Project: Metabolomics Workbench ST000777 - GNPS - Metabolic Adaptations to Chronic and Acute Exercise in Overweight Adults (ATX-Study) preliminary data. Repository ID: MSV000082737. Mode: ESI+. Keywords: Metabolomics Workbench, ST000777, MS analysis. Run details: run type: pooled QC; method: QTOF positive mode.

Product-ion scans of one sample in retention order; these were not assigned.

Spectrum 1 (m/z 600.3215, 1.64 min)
>50% at m/z 600.3260, 518.3223.
15-50% at m/z 459.2468, 437.2031.
<15% at m/z 104.1093, 540.2960, 415.2466, 540.3057, 598.5660, 540.3304, 262.0755, 583.4406.

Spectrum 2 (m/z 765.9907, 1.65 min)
>50% at m/z 518.3228.
15-50% at m/z 765.9865, 459.2494.
<15% at m/z 519.3270, 104.1086, 313.2671.

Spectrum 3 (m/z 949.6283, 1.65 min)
>50% at m/z 496.3421.
15-50% at m/z 949.6307.
<15% at m/z 478.3285, 846.4134, 184.0746, 502.3499.

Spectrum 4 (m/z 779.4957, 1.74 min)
>50% at m/z 518.3237, 719.2964, 616.1942, 779.4947, 544.3371, 617.1772.
15-50% at m/z 615.1988, 519.3213, 459.2492, 485.2711.
<15% at m/z 545.3428, 719.2614, 522.3701, 661.2070, 719.3487, 675.2435, 104.1116, 518.3564.

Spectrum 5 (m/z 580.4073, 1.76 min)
>50% at m/z 522.3575.
<15% at m/z 580.4133, 184.0735, 504.3464.

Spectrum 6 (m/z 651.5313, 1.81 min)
>50% at m/z 651.5286, 59.0637.
15-50% at m/z 401.2013, 349.2286, 325.2052.
<15% at m/z 104.1077, 185.0760, 184.0774.

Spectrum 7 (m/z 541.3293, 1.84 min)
>50% at m/z 541.3321.
15-50% at m/z 393.1480.
<15% at m/z 523.4274, 481.1907, 469.4026, 457.1872, 104.1063, 457.2068.

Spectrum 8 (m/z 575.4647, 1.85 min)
>50% at m/z 575.4675.
15-50% at m/z 557.4622, 59.0649.
<15% at m/z 461.3704, 434.7465, 521.4402, 319.2650, 435.3439, 543.4058, 186.0690.

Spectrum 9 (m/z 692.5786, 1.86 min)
>50% at m/z 552.3200, 692.5867.
15-50% at m/z 632.4340, 100.1123.
<15% at m/z 674.4376, 184.0750, 104.1100, 659.2212, 603.1935, 552.8282, 662.2415, 634.4163, 560.2718, 544.3209.

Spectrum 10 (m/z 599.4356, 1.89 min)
>50% at m/z 319.1948, 599.4348.
<15% at m/z 435.1677, 104.1122.

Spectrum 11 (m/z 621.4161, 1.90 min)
>50% at m/z 621.4199.
<15% at m/z 522.3522, 561.3029, 561.3277, 184.0696, 446.2260, 341.1783, 561.1823, 304.9038, 162.9449, 105.1119, 341.1986, 517.1637, 457.2035, 104.1022.

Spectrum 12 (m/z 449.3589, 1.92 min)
>50% at m/z 403.3668.
15-50% at m/z 390.2680, 389.3429.
<15% at m/z 59.0671.

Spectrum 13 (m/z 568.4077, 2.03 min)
>50% at m/z 510.3575.
<15% at m/z 184.0732, 568.4075, 492.3478, 104.1084.

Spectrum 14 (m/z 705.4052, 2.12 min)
>50% at m/z 705.4030.
<15% at m/z 184.0729, 59.0637, 585.2773, 531.3656, 645.3148, 617.1761.

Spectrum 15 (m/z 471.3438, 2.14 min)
>50% at m/z 471.3440.
<15% at m/z 310.1689, 351.2111, 310.1872, 411.1768, 453.1745.

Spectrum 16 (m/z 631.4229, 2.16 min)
>50% at m/z 546.3591.
15-50% at m/z 487.2853.
<15% at m/z 573.4149, 532.2794, 146.9837, 571.3254, 341.3043, 511.3160, 518.0132, 422.1592, 353.2046, 613.2844, 307.1211, 100.1160.

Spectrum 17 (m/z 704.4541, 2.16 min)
>50% at m/z 184.0756, 546.3313, 644.3242, 521.3820.
15-50% at m/z 644.3484, 541.2166.
<15% at m/z 585.3127, 530.3718.

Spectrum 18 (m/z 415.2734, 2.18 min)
>50% at m/z 295.1949.
15-50% at m/z 355.2166.
<15% at m/z 355.2493, 415.2737.

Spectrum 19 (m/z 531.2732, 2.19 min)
>50% at m/z 472.2962.
15-50% at m/z 341.3037, 471.3193.
<15% at m/z 472.2730, 342.3027, 471.2865, 104.1061, 341.3185.

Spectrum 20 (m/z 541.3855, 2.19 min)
>50% at m/z 541.3887.
<15% at m/z 524.4319, 523.4471, 506.4098, 481.3277, 481.3163, 377.2260, 373.9723, 317.2087, 319.2343.

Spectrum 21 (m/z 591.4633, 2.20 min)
>50% at m/z 591.4628.
<15% at m/z 531.3505, 339.2525, 289.1510, 532.2733, 471.1500, 513.3464, 513.3236, 573.4539, 311.2323, 574.4677, 533.3940, 319.2242, 533.3484, 471.3461, 419.3622, 59.0609, 295.2244.

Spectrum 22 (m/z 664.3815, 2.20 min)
>50% at m/z 664.3748.
15-50% at m/z 647.3400.
<15% at m/z 184.0764.

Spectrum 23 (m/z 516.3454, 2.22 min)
>50% at m/z 516.3487.
15-50% at m/z 457.2745.
<15% at m/z 265.1797, 295.1969.

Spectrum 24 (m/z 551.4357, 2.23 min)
>50% at m/z 295.1963, 551.4421.
<15% at m/z 506.3576, 491.1492, 184.0721.

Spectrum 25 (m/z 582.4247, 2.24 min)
>50% at m/z 524.3732.
15-50% at m/z 184.0741, 582.4227.
<15% at m/z 104.1082, 523.2250.

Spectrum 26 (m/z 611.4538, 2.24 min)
>50% at m/z 551.4393, 295.1954, 524.3749.
15-50% at m/z 576.4811, 594.4851.
<15% at m/z 184.0712, 558.4630, 280.2399, 313.1961, 404.3594, 506.3631, 137.1363, 279.2347, 593.3958, 491.3416, 355.2229.

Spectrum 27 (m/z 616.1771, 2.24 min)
>50% at m/z 616.1807.
<15% at m/z 557.1603, 498.1325, 598.1620, 557.1341, 546.3726, 557.1924, 498.1588, 580.5182.

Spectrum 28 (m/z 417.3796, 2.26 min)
>50% at m/z 297.1984, 296.1960.
15-50% at m/z 89.1158, 295.1982, 357.2628, 357.2321, 399.3190.
<15% at m/z 400.2292, 88.1226, 335.1351, 297.2205.

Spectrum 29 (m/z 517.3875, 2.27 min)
>50% at m/z 517.3874.
<15% at m/z 237.1469, 321.2348, 369.1666, 457.1946, 293.2070, 239.1622.

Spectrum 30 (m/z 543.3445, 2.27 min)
>50% at m/z 543.3435.
15-50% at m/z 506.3480.

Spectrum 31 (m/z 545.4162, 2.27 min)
>50% at m/z 545.4204.
<15% at m/z 486.2801, 146.9880.

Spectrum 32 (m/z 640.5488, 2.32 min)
>50% at m/z 640.5449, 580.2971.
15-50% at m/z 524.3721, 520.2839, 546.3555, 104.1090.
<15% at m/z 577.4738, 525.3779, 506.3628, 524.2591, 524.2730, 559.4713, 459.2303, 605.4239, 543.3475, 282.0044, 487.2759, 524.3568.

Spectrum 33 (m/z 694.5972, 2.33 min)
>50% at m/z 694.5960, 579.5342.
<15% at m/z 634.4444, 524.3733, 100.1108, 677.5178, 634.3162, 634.4147, 506.2839, 104.1095, 525.3773.

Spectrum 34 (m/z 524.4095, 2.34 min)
>50% at m/z 184.0742.
15-50% at m/z 506.3635, 104.1084.
<15% at m/z 125.0004, 341.3074, 86.0980, 522.7070, 447.2896, 258.1118, 166.0639, 198.0905.

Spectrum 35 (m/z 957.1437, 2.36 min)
>50% at m/z 957.1447, 546.3618.
15-50% at m/z 816.0242.
<15% at m/z 487.2833, 104.1076, 901.4827, 816.5274, 583.2003, 547.3555, 945.4880, 616.1744.

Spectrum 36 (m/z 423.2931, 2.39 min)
>50% at m/z 282.1668, 423.2878, 323.2285, 184.0771.
15-50% at m/z 240.1004, 112.9938, 118.9214, 104.1070, 296.0616, 363.0747.
<15% at m/z 322.2199, 208.0087, 136.9306, 192.9569, 166.0625, 406.3708, 162.9435, 322.2064.

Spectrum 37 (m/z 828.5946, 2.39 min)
>50% at m/z 546.3563, 828.6009.
<15% at m/z 487.2831, 104.1080.

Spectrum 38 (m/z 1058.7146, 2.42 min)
>50% at m/z 1058.7284.
15-50% at m/z 1047.7479.
<15% at m/z 524.3781, 546.3534, 785.4388, 966.6087, 797.0421, 1048.7484, 184.0745, 506.3600, 538.3907.

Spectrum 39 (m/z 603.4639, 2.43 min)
>50% at m/z 321.2103, 603.4673.
<15% at m/z 262.0505, 546.3547.

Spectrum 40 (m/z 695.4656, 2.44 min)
>50% at m/z 554.3372.
15-50% at m/z 695.4598, 580.5364.
<15% at m/z 554.8354, 605.2042, 562.3143, 664.2683, 635.4515, 104.1088, 502.7802, 635.4070, 100.1147, 262.0887.

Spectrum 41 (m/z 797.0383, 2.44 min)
>50% at m/z 797.0366, 546.3579, 524.3742.
15-50% at m/z 184.0768, 546.3390, 487.2930.
<15% at m/z 487.2722, 341.3077, 506.3737, 104.1090, 538.4050, 506.3467.

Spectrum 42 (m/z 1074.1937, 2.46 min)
>50% at m/z 1074.2058.
<15% at m/z 550.3799, 524.3693, 1044.0763, 525.3646, 488.2759, 104.1075, 546.3300, 546.3531, 184.0702, 550.4152.

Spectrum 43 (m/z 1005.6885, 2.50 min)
>50% at m/z 524.3724.
15-50% at m/z 1005.6819.
<15% at m/z 723.3115, 620.1711, 945.5618, 945.5141, 184.0729, 547.3849, 842.4312.

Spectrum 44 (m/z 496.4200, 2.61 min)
>50% at m/z 184.0738.
15-50% at m/z 479.4047, 478.3292, 496.4128, 461.4059, 104.1085.
<15% at m/z 125.0014, 123.1178, 443.3686.

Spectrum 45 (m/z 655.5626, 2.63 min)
>50% at m/z 638.3096.
15-50% at m/z 655.5652, 582.2411.
<15% at m/z 526.1874, 581.2495, 59.0623, 525.1770, 619.4329, 595.3077.

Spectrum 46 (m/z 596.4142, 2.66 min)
>50% at m/z 596.4220, 403.3578.
15-50% at m/z 137.0618.
<15% at m/z 543.4780, 561.4806, 578.4829, 561.4984, 560.4760, 543.3863, 468.3546, 579.4763, 579.5057, 536.3521, 100.1091, 421.3943, 578.4520, 141.0181, 552.2248.

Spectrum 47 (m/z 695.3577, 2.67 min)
>50% at m/z 695.3505.
<15% at m/z 635.4752, 635.4481, 579.5352, 580.5382, 59.0639, 635.1722, 635.3414.

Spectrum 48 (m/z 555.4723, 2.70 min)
>50% at m/z 555.4725.
15-50% at m/z 495.1863.
<15% at m/z 495.3465, 59.0637.

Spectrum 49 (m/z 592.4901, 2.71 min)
>50% at m/z 575.4648, 557.4620, 592.4916.
15-50% at m/z 539.4575.
<15% at m/z 403.3623, 475.3814, 534.3497, 279.2351, 534.3791, 575.5130, 539.4237, 461.3680, 389.3456, 171.0969, 291.2310, 387.3596, 123.1202, 235.1660.

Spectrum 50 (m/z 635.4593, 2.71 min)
>50% at m/z 355.2153.
15-50% at m/z 579.1630.
<15% at m/z 337.2066.

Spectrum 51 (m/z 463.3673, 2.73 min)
>50% at m/z 463.3698.
15-50% at m/z 342.0081.
<15% at m/z 403.2322, 223.0611.

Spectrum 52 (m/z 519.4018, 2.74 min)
>50% at m/z 519.4044.
15-50% at m/z 239.1619.
<15% at m/z 303.2302, 303.2211.

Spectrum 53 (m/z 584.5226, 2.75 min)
>50% at m/z 584.5208.
15-50% at m/z 88.1144, 503.4433.
<15% at m/z 549.4628, 497.2798, 549.4884.

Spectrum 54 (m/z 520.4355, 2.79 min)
>50% at m/z 503.4193.
15-50% at m/z 520.4432, 502.3383.
<15% at m/z 184.0776, 239.1570, 163.1494, 295.2393, 279.2448, 104.0999, 503.2957.

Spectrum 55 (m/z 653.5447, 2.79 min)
>50% at m/z 653.5395.
<15% at m/z 59.0626, 549.2383.

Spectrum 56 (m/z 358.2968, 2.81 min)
>50% at m/z 341.0930, 358.2975.
15-50% at m/z 341.1339, 298.2756.
<15% at m/z 265.0748, 152.0632, 182.0723, 215.0333, 165.0767, 91.0558, 165.0686.

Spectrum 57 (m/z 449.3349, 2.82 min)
>50% at m/z 59.0683, 88.1162, 59.0634.

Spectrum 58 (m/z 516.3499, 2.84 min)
>50% at m/z 359.2056, 133.0797, 471.3286.
15-50% at m/z 379.2945, 121.0662.

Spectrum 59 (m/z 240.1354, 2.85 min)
>50% at m/z 240.1366.
15-50% at m/z 195.1180, 223.1161.
<15% at m/z 133.0831, 127.0918.

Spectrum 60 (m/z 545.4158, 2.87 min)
>50% at m/z 545.4194.
<15% at m/z 184.0785, 295.2232.

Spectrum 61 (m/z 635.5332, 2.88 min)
>50% at m/z 635.5277.
15-50% at m/z 355.2171.
<15% at m/z 59.0612, 575.2382, 575.3872, 575.3585, 337.2088.

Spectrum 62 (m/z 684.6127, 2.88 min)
>50% at m/z 684.6054.
15-50% at m/z 564.3344, 88.1141, 624.3348.
<15% at m/z 631.5003, 624.3585, 184.0735, 648.4080, 621.4235, 621.4516, 317.2741, 171.1366.

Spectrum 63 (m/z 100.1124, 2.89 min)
>50% at m/z 55.0569, 100.1141, 83.0876.
<15% at m/z 53.0415, 58.0657.

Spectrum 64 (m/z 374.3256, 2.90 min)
>50% at m/z 339.2911, 357.3014, 374.3235.
15-50% at m/z 265.2531, 357.3216.
<15% at m/z 329.0109, 81.0727, 135.1180, 93.0698.

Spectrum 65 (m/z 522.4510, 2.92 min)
>50% at m/z 184.0749.
15-50% at m/z 504.3543, 522.4510, 487.4230, 132.1390, 505.4400, 469.4085.
<15% at m/z 104.1135, 104.1056.

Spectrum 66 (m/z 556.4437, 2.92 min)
>50% at m/z 556.4517, 373.0980.
15-50% at m/z 357.0788, 371.0975, 371.2194.
<15% at m/z 355.0682, 373.1200, 223.0565, 281.0519, 133.0863, 207.0332, 299.0858, 357.0634, 356.0630, 343.0096, 371.2321, 223.0746, 539.4302.

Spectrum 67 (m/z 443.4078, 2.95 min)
>50% at m/z 323.2307.
15-50% at m/z 309.2179, 339.0127.
<15% at m/z 407.3819, 309.1980, 88.1177.

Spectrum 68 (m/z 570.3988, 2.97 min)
>50% at m/z 377.3437.
15-50% at m/z 570.4023, 444.9972, 466.2489, 535.4807, 510.2794, 419.3551.
<15% at m/z 534.4703, 443.0000, 517.3371, 499.4589.

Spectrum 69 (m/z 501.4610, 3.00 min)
>50% at m/z 323.2263, 381.1756.
15-50% at m/z 443.2598, 381.1991, 441.1510, 381.2363.
<15% at m/z 59.0635.

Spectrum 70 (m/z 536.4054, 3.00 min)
>50% at m/z 536.4081.
<15% at m/z 281.0543, 519.4370, 501.2220, 415.0522, 104.1086, 147.0664.

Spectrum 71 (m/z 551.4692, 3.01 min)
>50% at m/z 533.4567.
<15% at m/z 431.1835.

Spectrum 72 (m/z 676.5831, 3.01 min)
>50% at m/z 616.1791.
15-50% at m/z 676.5883.
<15% at m/z 616.4254, 557.1561, 351.3103, 100.1130, 577.4969, 184.0735, 618.1982, 616.4453, 613.4100.

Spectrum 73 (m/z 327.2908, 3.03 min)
>50% at m/z 98.9839, 251.0010.
15-50% at m/z 174.9916.
<15% at m/z 152.0615, 215.0227, 251.0412, 175.0197, 153.0715, 80.9734, 88.0707, 228.0889, 88.0816.

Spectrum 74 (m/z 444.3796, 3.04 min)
>50% at m/z 444.3857.
15-50% at m/z 427.3062, 384.2466, 324.2354, 121.0645, 323.2357, 427.3264, 315.1778.
<15% at m/z 315.1935, 384.2936, 324.2274.
